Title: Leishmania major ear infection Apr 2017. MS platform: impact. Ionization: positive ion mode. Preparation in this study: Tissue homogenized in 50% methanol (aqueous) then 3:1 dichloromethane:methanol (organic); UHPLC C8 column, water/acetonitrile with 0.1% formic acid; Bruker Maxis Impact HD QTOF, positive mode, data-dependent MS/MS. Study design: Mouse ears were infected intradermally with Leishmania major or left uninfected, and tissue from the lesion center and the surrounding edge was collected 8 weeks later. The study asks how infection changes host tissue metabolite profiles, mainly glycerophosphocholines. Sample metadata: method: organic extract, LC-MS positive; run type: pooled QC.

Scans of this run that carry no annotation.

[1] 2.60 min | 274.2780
84.9679 <16>  86.1091 <5>  88.0829 <34>  89.0870 <6>  102.9798 <13>  106.0936 <11>  115.0907 <6>  122.9854 <9>  124.0933 <9>  150.9791 <5>  157.0249 <5>  160.9978 <7>  168.9720 <9>  173.0080 <7>  203.0392 <7>  234.9612 <8>  241.0907 <6>  243.0581 <7>  243.9465 <5>  256.2679 <16>  257.9806 <6>  274.2778 <100>

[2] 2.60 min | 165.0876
79.0299 <35>  79.0616 <10>  83.0548 <13>  83.0695 <11>  84.9172 <10>  84.9667 <100>  86.0134 <32>  91.0226 <18>  95.0178 <46>  102.0248 <19>  102.9751 <57>  116.0409 <17>  120.9865 <12>  124.0957 <21>  125.9933 <12>  130.9944 <12>  131.0918 <10>  141.0091 <11>  141.0370 <10>  142.9867 <11>  148.0953 <12>  152.9930 <21>

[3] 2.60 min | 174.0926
75.9995 <9>  77.0046 <9>  79.0301 <24>  81.0004 <9>  86.0107 <20>  95.0162 <100>  99.0070 <26>  104.0363 <19>  115.0692 <9>  117.0205 <16>  122.0243 <13>  124.0647 <15>  125.0264 <10>  130.0551 <10>  132.9691 <9>  134.9824 <14>  135.1566 <11>  141.0027 <9>  142.9882 <15>  151.0768 <11>  154.9950 <10>  155.0278 <12>

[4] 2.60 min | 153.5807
76.9333 <6>  77.0066 <6>  86.0103 <38>  91.0304 <10>  95.0150 <100>  96.0196 <10>  99.0644 <6>  100.9722 <10>  109.0314 <12>  112.9994 <8>  113.0653 <15>  113.9944 <10>  114.9575 <6>  116.9710 <5>  117.9657 <8>  121.0290 <9>  132.9675 <5>  137.0031 <5>  146.8433 <12>  150.9764 <17>

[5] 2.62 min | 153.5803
77.0240 <15>  79.0306 <14>  79.0604 <10>  83.0938 <13>  86.0069 <11>  91.0635 <11>  95.0162 <100>  96.9608 <8>  103.0049 <20>  103.1304 <10>  107.0101 <30>  109.0323 <11>  111.0241 <11>  116.9715 <16>  118.9889 <14>  126.0729 <13>  132.9631 <10>  133.0237 <25>  133.0701 <12>  134.0201 <12>  134.9619 <14>  141.0091 <11>

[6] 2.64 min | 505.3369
79.0612 <9>  95.0956 <7>  161.1785 <7>  173.0571 <7>  202.9786 <7>  248.9009 <6>  257.9179 <6>  265.1152 <6>  276.8896 <6>  282.9201 <9>  293.8887 <6>  309.9918 <7>  331.8872 <7>  338.8984 <8>  341.2187 <8>  348.1267 <7>  365.8579 <6>  374.0324 <7>  375.8260 <7>  375.8825 <6>  503.3239 <29>  505.3349 <100>

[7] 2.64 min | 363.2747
117.9420 <9>  121.0182 <25>  137.0183 <44>  139.0046 <15>  150.9776 <15>  153.0089 <49>  155.0251 <42>  157.0029 <19>  157.0252 <17>  161.0518 <10>  170.9717 <11>  171.0185 <100>  172.9856 <12>  182.1455 <8>  219.1352 <13>  230.1113 <9>  243.1124 <12>  246.1726 <9>  251.1580 <14>  293.8880 <8>  311.9193 <11>  363.2776 <16>

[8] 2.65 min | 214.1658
75.0329 <15>  77.0123 <16>  79.0287 <100>  81.0071 <7>  84.9669 <74>  91.0655 <7>  93.0427 <14>  95.0230 <8>  97.0324 <6>  102.0428 <9>  102.9761 <9>  117.0784 <7>  125.9936 <5>  135.0921 <6>  138.0754 <5>  148.9461 <6>  155.1319 <8>  170.9677 <7>  173.1412 <13>  176.8203 <6>  183.9802 <6>  194.9364 <11>

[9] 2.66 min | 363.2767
75.0317 <9>  87.0535 <8>  98.9800 <10>  121.0228 <13>  122.9945 <7>  123.0199 <9>  127.0273 <7>  129.0756 <7>  137.0147 <51>  139.0347 <7>  149.0471 <7>  153.0087 <30>  155.0246 <30>  157.0069 <29>  159.0252 <12>  161.9636 <9>  171.0189 <100>  172.0243 <23>  174.0201 <7>  231.0468 <7>  251.1651 <10>  363.2805 <14>

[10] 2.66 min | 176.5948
77.0064 <14>  79.0291 <7>  86.0109 <53>  93.0179 <6>  95.0160 <100>  96.0137 <7>  97.0133 <4>  103.0100 <4>  104.0210 <10>  107.0232 <4>  108.0175 <4>  115.0561 <5>  116.9729 <9>  134.9826 <5>  141.0100 <5>  142.0726 <18>  151.0784 <11>  152.9923 <7>  159.0237 <8>

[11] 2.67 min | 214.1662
75.0359 <17>  77.0122 <16>  79.0289 <100>  81.0033 <7>  84.0897 <12>  84.9670 <97>  87.0322 <6>  92.9919 <7>  93.0436 <10>  95.0199 <14>  97.0378 <13>  98.0351 <7>  99.0688 <12>  102.9773 <13>  117.0745 <10>  120.9850 <8>  127.1037 <9>  155.1326 <10>  156.1293 <7>  168.9886 <8>  191.1494 <11>  214.1667 <9>

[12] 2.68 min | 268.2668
79.0618 <9>  82.0727 <20>  83.0553 <12>  93.0742 <6>  95.0916 <18>  96.0870 <7>  97.1072 <6>  100.0798 <8>  109.1086 <9>  120.0869 <12>  139.0177 <8>  154.9405 <6>  157.0032 <7>  165.0510 <7>  172.9716 <10>  172.9955 <7>  183.0774 <7>  210.9267 <23>  217.0815 <6>  238.9228 <7>  250.2567 <25>  268.2673 <100>

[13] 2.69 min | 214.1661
75.0338 <21>  76.0317 <6>  77.0116 <9>  78.0424 <6>  79.0288 <100>  81.0072 <9>  81.0261 <10>  84.9669 <54>  92.0566 <6>  93.0425 <15>  95.0202 <8>  95.0932 <6>  97.0533 <7>  98.0548 <7>  99.0678 <15>  102.9777 <20>  117.0786 <19>  132.0615 <6>  132.9770 <6>  185.1028 <7>  191.1501 <10>  214.1644 <10>

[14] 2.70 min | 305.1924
75.0409 <16>  79.0271 <34>  105.9996 <22>  107.0068 <33>  116.0103 <23>  121.0198 <24>  121.0448 <16>  124.0079 <100>  125.0140 <36>  132.9684 <28>  133.0139 <50>  134.9809 <23>  136.9383 <18>  136.9655 <24>  150.9821 <22>  154.9734 <16>  168.9965 <25>  171.0684 <19>  187.0005 <28>  212.9636 <16>  228.1318 <19>  265.0708 <19>

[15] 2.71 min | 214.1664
75.0280 <7>  77.0133 <16>  79.0284 <100>  80.0273 <13>  84.9669 <37>  85.0534 <7>  86.9973 <5>  93.0434 <18>  95.0222 <15>  97.0382 <12>  102.9770 <12>  110.9184 <9>  112.1263 <6>  113.0319 <5>  115.0616 <10>  117.0806 <21>  129.0520 <10>  131.0987 <6>  145.9572 <6>  170.9677 <9>  188.9276 <6>  191.1530 <32>

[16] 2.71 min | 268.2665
81.0762 <17>  82.0714 <18>  83.0598 <9>  95.0282 <8>  95.0938 <9>  105.0519 <11>  133.9622 <9>  137.9778 <11>  140.9942 <12>  156.0014 <9>  156.9010 <22>  157.0051 <13>  157.0216 <9>  174.9055 <8>  182.0827 <10>  192.9143 <10>  203.1568 <9>  238.2529 <18>  239.2621 <8>  250.2626 <16>  265.1186 <10>  268.2653 <100>

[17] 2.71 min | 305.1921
77.0457 <15>  98.9899 <14>  115.0041 <20>  116.0098 <40>  124.0096 <100>  125.0153 <27>  132.9734 <17>  133.0168 <24>  136.9629 <15>  141.0284 <15>  154.9751 <18>  163.0669 <29>  168.9910 <37>  187.0007 <22>  228.1349 <18>  228.9949 <14>  237.0894 <16>  245.0791 <17>  247.0071 <17>  247.1079 <15>  265.0641 <20>  303.3104 <13>

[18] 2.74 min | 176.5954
77.0069 <7>  79.0286 <8>  86.0112 <54>  95.0158 <100>  96.0168 <4>  98.0237 <5>  102.0241 <11>  104.0178 <8>  107.0288 <4>  116.9731 <5>  123.0483 <5>  134.9816 <8>  141.0102 <5>  142.0727 <11>  148.9971 <5>  151.0771 <26>  152.9926 <5>  159.0174 <6>  167.0091 <11>  168.9863 <5>  171.0020 <7>  173.0358 <7>

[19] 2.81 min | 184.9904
84.9669 <22>  90.9549 <21>  95.0850 <12>  97.0278 <11>  98.0034 <11>  104.9607 <13>  115.9699 <11>  116.9777 <100>  117.9830 <66>  118.9761 <11>  119.9785 <9>  125.0054 <9>  127.0219 <13>  127.9835 <11>  130.0753 <12>  132.9846 <13>  138.9610 <14>  142.9888 <9>  150.9943 <10>  154.9556 <8>  158.9776 <10>  161.9679 <14>

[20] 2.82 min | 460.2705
83.0574 <8>  85.0365 <6>  91.0620 <16>  107.0917 <46>  108.0958 <9>  111.0508 <5>  119.0911 <100>  120.0945 <10>  133.0739 <4>  135.0863 <21>  136.0890 <6>  415.2112 <6>

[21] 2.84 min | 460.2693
79.0629 <5>  91.0617 <9>  104.1123 <5>  107.0917 <47>  119.0650 <7>  119.0918 <100>  120.0945 <15>  125.0075 <5>  129.0632 <8>  135.0854 <21>  165.0540 <5>  184.0807 <7>  190.9704 <6>  216.0016 <5>  334.1008 <5>  342.8647 <4>  415.2011 <10>  416.2138 <5>  460.2711 <10>

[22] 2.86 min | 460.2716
86.0579 <6>  86.1025 <7>  91.0595 <13>  99.0497 <7>  105.0775 <9>  107.0914 <23>  117.0769 <7>  119.0909 <100>  120.0992 <7>  121.0978 <6>  133.0644 <6>  135.0840 <15>  184.0768 <12>  197.0041 <8>  208.1235 <6>  230.9353 <7>  240.1039 <7>  288.2751 <7>  315.0781 <7>  337.2169 <7>  372.8019 <7>  415.2137 <20>

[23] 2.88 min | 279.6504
79.0619 <15>  86.1039 <95>  98.9912 <32>  104.1139 <58>  112.9937 <12>  118.9282 <21>  125.0057 <100>  128.9933 <22>  136.9370 <66>  147.0034 <19>  154.9478 <49>  162.9514 <14>  172.9582 <51>  180.9638 <12>  181.0312 <18>  184.0786 <73>  185.0813 <12>  190.9667 <53>  198.9733 <31>  216.9791 <47>  240.1044 <53>  246.9936 <13>

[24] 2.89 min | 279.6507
79.0608 <11>  81.0772 <19>  86.1036 <100>  95.0934 <15>  98.9894 <22>  104.1139 <90>  112.9973 <24>  118.9276 <21>  125.0057 <78>  128.9920 <19>  131.0076 <15>  136.9376 <68>  147.0014 <19>  154.9472 <84>  165.0148 <11>  172.9586 <69>  180.9623 <31>  184.0773 <83>  190.9673 <80>  198.9697 <20>  216.9832 <15>  240.1042 <24>

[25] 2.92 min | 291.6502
79.0620 <27>  86.1039 <94>  91.0597 <35>  98.9916 <25>  104.1135 <100>  112.9988 <19>  118.9255 <39>  125.0055 <48>  131.0071 <14>  136.9378 <60>  139.0351 <12>  149.0166 <19>  154.9479 <58>  162.9523 <20>  172.9566 <54>  180.9635 <23>  184.0780 <87>  190.9665 <56>  198.9721 <47>  216.9822 <45>  228.9818 <24>  240.1017 <17>

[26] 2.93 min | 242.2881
99.0899 <5>  100.9509 <5>  101.9541 <4>  105.0410 <4>  127.0422 <5>  135.0031 <5>  136.1266 <8>  136.9307 <11>  144.9465 <6>  145.0252 <4>  154.9330 <5>  158.9431 <8>  179.1421 <5>  188.0911 <9>  210.9187 <4>  221.9315 <5>  229.0815 <6>  231.0754 <5>  232.9256 <5>  242.2876 <100>

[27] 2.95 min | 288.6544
81.0771 <22>  86.1040 <100>  91.0613 <16>  95.0576 <15>  98.9915 <25>  102.0992 <20>  104.1135 <94>  112.9985 <28>  118.9256 <29>  125.0069 <61>  131.0061 <18>  136.9373 <93>  139.0380 <13>  149.0187 <17>  154.9464 <57>  172.9590 <100>  180.9598 <23>  184.0784 <99>  190.9686 <63>  198.9722 <24>  216.9829 <62>  240.1020 <21>

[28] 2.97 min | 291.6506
86.1041 <100>  91.0618 <45>  95.0556 <23>  98.9909 <22>  104.1136 <77>  112.9977 <21>  118.9256 <48>  125.0068 <50>  131.0068 <36>  136.9343 <38>  139.0369 <22>  154.9461 <50>  172.9548 <77>  180.9633 <20>  184.0785 <95>  190.9665 <47>  192.9595 <21>  198.9726 <27>  200.9787 <21>  210.9720 <33>  216.9816 <62>  240.0990 <25>

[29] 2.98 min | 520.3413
86.1036 <56>  87.1071 <4>  98.9911 <6>  104.1137 <43>  125.0061 <42>  184.0778 <100>  185.0841 <5>  459.2504 <14>  460.2547 <5>  520.3398 <10>

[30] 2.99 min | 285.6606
86.1028 <32>  98.9928 <11>  104.1133 <43>  105.0793 <15>  112.9973 <17>  118.9257 <16>  125.0071 <31>  131.0083 <23>  136.9392 <40>  149.0202 <13>  154.9467 <79>  172.9573 <29>  176.9969 <10>  180.9602 <14>  184.0783 <73>  190.9677 <100>  192.9622 <17>  198.9690 <24>  207.9715 <10>  208.9762 <20>  210.9728 <20>  216.9844 <25>

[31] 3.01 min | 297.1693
86.1049 <100>  102.0972 <32>  102.9720 <15>  104.1130 <77>  112.9979 <22>  125.0045 <56>  127.0376 <17>  145.0229 <25>  149.0190 <26>  168.0727 <26>  172.9564 <50>  173.9269 <22>  174.9921 <17>  184.0803 <58>  188.9346 <20>  190.9658 <22>  194.9584 <18>  201.0064 <20>  201.9444 <19>  258.0120 <22>  260.0144 <19>  269.9857 <17>

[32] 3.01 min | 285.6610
79.0622 <14>  86.1048 <65>  98.9909 <15>  104.1125 <100>  118.9265 <40>  125.0049 <43>  136.9368 <68>  140.9910 <15>  149.0204 <16>  154.9470 <73>  162.9518 <12>  167.0233 <17>  172.9571 <36>  180.9613 <21>  184.0791 <88>  190.9683 <98>  205.9288 <16>  210.9729 <28>  216.9839 <40>  228.9823 <14>  241.0052 <14>  268.9081 <14>

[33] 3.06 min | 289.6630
86.1033 <55>  95.0913 <23>  98.9905 <20>  102.0976 <17>  104.1138 <100>  112.9968 <15>  118.9252 <16>  120.9902 <13>  125.0056 <17>  131.0084 <25>  136.9379 <18>  149.0163 <22>  154.9448 <59>  172.9558 <42>  184.0805 <72>  188.9298 <13>  190.9685 <45>  198.9756 <24>  199.9483 <21>  208.9429 <14>  215.9561 <14>  216.9798 <19>

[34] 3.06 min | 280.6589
86.1042 <65>  98.9899 <30>  102.9317 <10>  104.1139 <65>  112.9977 <14>  118.9269 <49>  125.0061 <31>  131.0043 <16>  136.9364 <79>  149.0175 <14>  154.9464 <90>  162.9501 <11>  172.9576 <89>  180.9605 <25>  184.0776 <62>  190.9682 <100>  198.9739 <32>  199.9831 <10>  208.9778 <14>  210.9704 <22>  216.9834 <55>  228.9812 <27>

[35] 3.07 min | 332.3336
91.0616 <100>  190.9697 <6>  213.9760 <5>  240.2723 <25>  241.2730 <6>  256.8829 <4>  274.8977 <5>  332.3316 <53>

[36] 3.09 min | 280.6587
86.1046 <41>  104.1132 <59>  112.9970 <24>  118.9278 <30>  125.0057 <33>  131.0065 <14>  136.9378 <63>  139.0360 <17>  149.0182 <17>  154.9451 <66>  162.9512 <11>  172.9564 <100>  180.9608 <26>  184.0775 <41>  190.9672 <86>  192.9619 <9>  198.9749 <24>  210.9665 <10>  216.9802 <32>  217.9904 <10>  228.9865 <11>  240.1039 <11>

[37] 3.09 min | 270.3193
85.1081 <14>  104.1150 <8>  118.9296 <7>  131.0050 <3>  136.9360 <11>  137.9475 <3>  138.9752 <4>  148.9694 <3>  154.9434 <11>  156.9641 <6>  164.0238 <3>  167.9969 <3>  172.9553 <20>  180.9835 <3>  187.9247 <3>  188.9198 <4>  190.9670 <17>  192.9662 <3>  210.9736 <5>  229.9903 <4>  230.9374 <3>  270.3189 <100>

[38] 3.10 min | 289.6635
81.0779 <25>  86.1017 <66>  104.1143 <45>  105.0766 <20>  112.9986 <47>  116.9913 <20>  118.9246 <23>  125.0068 <57>  136.9359 <57>  154.9464 <47>  166.0709 <20>  172.9566 <72>  180.9626 <36>  184.0775 <100>  190.9293 <28>  190.9677 <77>  196.9385 <19>  198.9706 <31>  216.9821 <61>  221.9928 <20>  231.9314 <20>  240.1024 <20>

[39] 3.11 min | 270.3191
83.0917 <5>  85.1073 <9>  86.1111 <4>  97.0759 <4>  101.0157 <4>  104.1165 <8>  116.0643 <4>  118.9250 <18>  120.9514 <5>  136.9376 <48>  147.0008 <5>  154.9453 <17>  156.9763 <4>  170.9657 <4>  172.9560 <36>  174.9944 <5>  190.9648 <25>  216.9926 <4>  225.9833 <4>  227.0186 <4>  248.8943 <4>  270.3188 <100>

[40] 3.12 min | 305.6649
86.1035 <100>  91.0611 <21>  98.9894 <19>  104.1124 <87>  117.0173 <18>  118.9302 <19>  123.0210 <16>  125.0033 <40>  128.9887 <23>  131.1258 <18>  136.9371 <77>  154.9490 <73>  158.9375 <17>  167.0256 <27>  172.9593 <56>  180.9621 <41>  184.0784 <84>  198.9724 <70>  199.9869 <19>  213.0838 <19>  216.9810 <43>  296.0747 <18>

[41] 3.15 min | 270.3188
85.1070 <12>  86.1027 <13>  94.9511 <7>  98.9928 <6>  104.1102 <16>  118.9258 <17>  125.0098 <7>  131.0083 <7>  136.9365 <57>  137.9215 <10>  154.9464 <39>  172.9561 <29>  174.9881 <13>  184.0582 <6>  184.0798 <17>  190.9670 <44>  208.9781 <14>  225.0848 <8>  231.9603 <10>  246.9582 <7>  247.9978 <8>  270.3182 <100>

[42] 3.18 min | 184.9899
84.9675 <20>  85.0182 <9>  86.0106 <8>  86.9486 <10>  103.0291 <11>  116.9779 <100>  117.9859 <20>  125.9759 <8>  126.9712 <11>  130.9521 <15>  131.9801 <12>  133.9666 <22>  133.9861 <9>  138.9588 <11>  142.9930 <11>  144.0017 <9>  156.8986 <7>  157.0169 <8>  161.9727 <8>  170.9672 <11>  174.9776 <10>  175.0349 <8>

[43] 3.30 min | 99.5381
79.0069 <6>  87.0084 <8>  87.0295 <8>  88.0124 <21>  88.0324 <14>  89.0111 <26>  92.9566 <10>  96.9293 <6>  97.0168 <100>  98.0146 <10>

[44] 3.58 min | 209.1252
84.9674 <100>  91.0607 <16>  98.9815 <10>  101.0010 <16>  102.9768 <12>  103.9562 <17>  107.0541 <16>  108.0664 <15>  116.9797 <11>  128.9902 <8>  142.9895 <16>  154.0281 <11>  162.0125 <11>  170.9612 <12>  174.9856 <9>  175.1214 <16>  175.9623 <13>  176.1019 <9>  184.1212 <12>  193.0656 <9>

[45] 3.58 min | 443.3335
86.1036 <34>  93.0805 <35>  117.1086 <33>  136.9351 <99>  145.1108 <34>  154.9446 <48>  170.9444 <36>  172.9580 <42>  184.0755 <36>  190.9646 <100>  196.0046 <33>  197.0502 <33>  210.9688 <33>  221.9898 <36>  249.1078 <33>  258.0450 <42>  280.9769 <37>  291.0216 <41>  336.8697 <37>  365.2341 <36>  419.0911 <36>  432.1473 <37>

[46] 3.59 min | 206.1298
74.9388 <9>  81.0776 <6>  84.9660 <100>  102.9752 <14>  105.0515 <7>  117.0596 <6>  124.0910 <5>  124.9657 <8>  142.9935 <9>  143.9796 <7>  144.0016 <7>  154.9509 <5>  166.1008 <11>  170.9655 <9>  174.9861 <5>  177.9184 <5>  183.9799 <7>  186.9879 <6>  192.9148 <7>  195.0454 <5>  199.0105 <5>  200.9536 <10>

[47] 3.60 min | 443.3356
86.1049 <14>  93.0751 <6>  105.0513 <7>  133.1093 <6>  140.9257 <7>  158.9382 <6>  172.9573 <13>  184.0695 <8>  190.9685 <16>  191.9900 <7>  201.0423 <7>  205.0233 <6>  209.0888 <11>  221.0220 <8>  228.9059 <8>  234.8828 <6>  257.0200 <7>  299.9074 <7>  307.9032 <7>  321.1965 <7>  426.3104 <7>  443.3366 <100>

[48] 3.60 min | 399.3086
86.1032 <13>  97.9757 <10>  145.1047 <10>  154.9513 <43>  168.0610 <10>  172.9579 <28>  174.8821 <13>  175.0297 <10>  185.0419 <11>  190.9707 <31>  203.0656 <16>  207.0213 <14>  225.0534 <16>  229.0429 <11>  237.1757 <11>  243.1443 <11>  264.9265 <18>  265.8965 <16>  267.0844 <14>  293.1640 <12>  332.8117 <13>  399.3066 <100>

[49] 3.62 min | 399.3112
86.1027 <12>  92.9555 <12>  93.0794 <12>  105.1167 <12>  109.0726 <16>  109.9774 <9>  136.9363 <9>  138.9689 <9>  145.1391 <12>  154.9677 <9>  157.0683 <12>  163.0189 <11>  174.9822 <10>  182.9875 <11>  184.0782 <10>  190.9689 <19>  269.9258 <10>  337.8595 <10>  357.8767 <13>  376.9282 <14>  380.3569 <10>  399.3085 <100>

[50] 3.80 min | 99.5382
74.9450 <17>  74.9847 <11>  76.9388 <7>  87.0116 <12>  88.0081 <22>  88.0306 <28>  90.9503 <12>  92.9571 <20>  97.0172 <100>  98.0160 <24>

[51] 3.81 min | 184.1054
81.0771 <11>  84.9686 <20>  91.0630 <29>  93.0415 <12>  101.9581 <10>  105.0520 <14>  110.9840 <11>  113.1050 <9>  116.9778 <100>  117.0771 <10>  117.9821 <20>  119.0885 <10>  126.9721 <36>  127.9828 <25>  132.9759 <11>  133.0011 <14>  139.9864 <8>  161.0146 <9>  161.9726 <15>  174.9750 <8>  175.0288 <14>  179.0380 <15>

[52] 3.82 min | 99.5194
79.0269 <7>  88.0126 <8>  88.0326 <11>  95.0193 <5>  97.0171 <100>  98.0139 <13>

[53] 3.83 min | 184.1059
80.0473 <14>  81.0772 <20>  91.0621 <19>  93.9637 <13>  95.0950 <13>  100.9501 <8>  105.0502 <8>  105.0766 <12>  115.0608 <15>  115.9828 <8>  116.9784 <100>  117.0740 <9>  117.9855 <22>  123.0177 <14>  126.9729 <10>  131.9807 <8>  132.9657 <15>  133.9951 <11>  143.9891 <9>  146.9889 <9>  152.0052 <10>  172.9695 <11>

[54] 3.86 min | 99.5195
74.9471 <29>  75.9452 <11>  76.9333 <14>  79.0058 <15>  88.0120 <100>  88.0291 <17>  96.0103 <9>  97.0178 <77>  97.0346 <22>  97.0906 <8>  98.0139 <69>

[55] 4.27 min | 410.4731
85.1108 <11>  86.1084 <9>  90.9779 <5>  98.9918 <5>  111.0004 <5>  116.9664 <6>  136.9380 <8>  136.9995 <6>  162.9432 <7>  172.9597 <9>  179.0819 <5>  190.9219 <5>  190.9466 <5>  190.9656 <6>  228.9488 <6>  242.2833 <13>  272.9063 <6>  290.9362 <5>  320.8844 <5>  338.1730 <7>  403.0033 <6>  410.4749 <100>

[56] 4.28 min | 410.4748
81.0784 <8>  86.1011 <6>  91.0595 <6>  105.0753 <4>  123.0858 <5>  125.0051 <6>  133.0018 <5>  146.0537 <5>  153.9947 <5>  154.9457 <12>  172.9619 <8>  190.9693 <12>  197.9894 <6>  243.2862 <5>  258.0044 <4>  295.2091 <6>  311.1537 <5>  316.9598 <4>  339.2206 <13>  357.2338 <8>  406.9854 <5>  410.4726 <100>

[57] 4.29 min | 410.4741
85.1065 <7>  86.1032 <9>  104.1127 <7>  117.0018 <7>  154.9474 <10>  184.0735 <8>  186.2288 <8>  190.9669 <21>  242.2950 <9>  262.9491 <6>  285.2158 <7>  316.9151 <6>  316.9897 <6>  321.2099 <11>  322.2195 <10>  339.2174 <10>  341.2113 <7>  357.2284 <14>  371.2154 <6>  373.7187 <8>  381.9467 <6>  410.4758 <100>

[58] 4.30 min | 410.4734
107.9766 <8>  110.9864 <6>  112.0463 <7>  113.0088 <9>  133.0490 <8>  149.0526 <7>  154.9511 <13>  157.0246 <10>  184.0814 <13>  190.9693 <23>  210.9094 <8>  223.0972 <6>  223.9671 <7>  228.9750 <7>  266.8769 <7>  269.9015 <10>  339.2220 <24>  345.2018 <7>  365.2526 <7>  368.0116 <7>  373.0146 <7>  410.4756 <100>

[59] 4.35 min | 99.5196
74.9474 <24>  79.0049 <7>  88.0124 <62>  88.0303 <27>  94.9527 <21>  97.0172 <100>  97.9907 <11>  98.0159 <75>

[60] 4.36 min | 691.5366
81.0771 <5>  86.1040 <30>  104.1110 <6>  125.0069 <21>  184.0781 <100>  185.0810 <6>

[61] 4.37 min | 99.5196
74.9465 <10>  76.9410 <6>  86.0240 <6>  88.0124 <26>  92.9537 <21>  97.0168 <100>  98.0140 <8>

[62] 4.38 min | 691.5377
86.1037 <29>  104.1144 <5>  125.0057 <18>  184.0778 <100>  185.0839 <5>

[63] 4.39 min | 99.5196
74.9461 <16>  76.9403 <4>  78.9953 <12>  86.0077 <9>  88.0113 <23>  88.0312 <9>  93.0158 <12>  97.0176 <100>
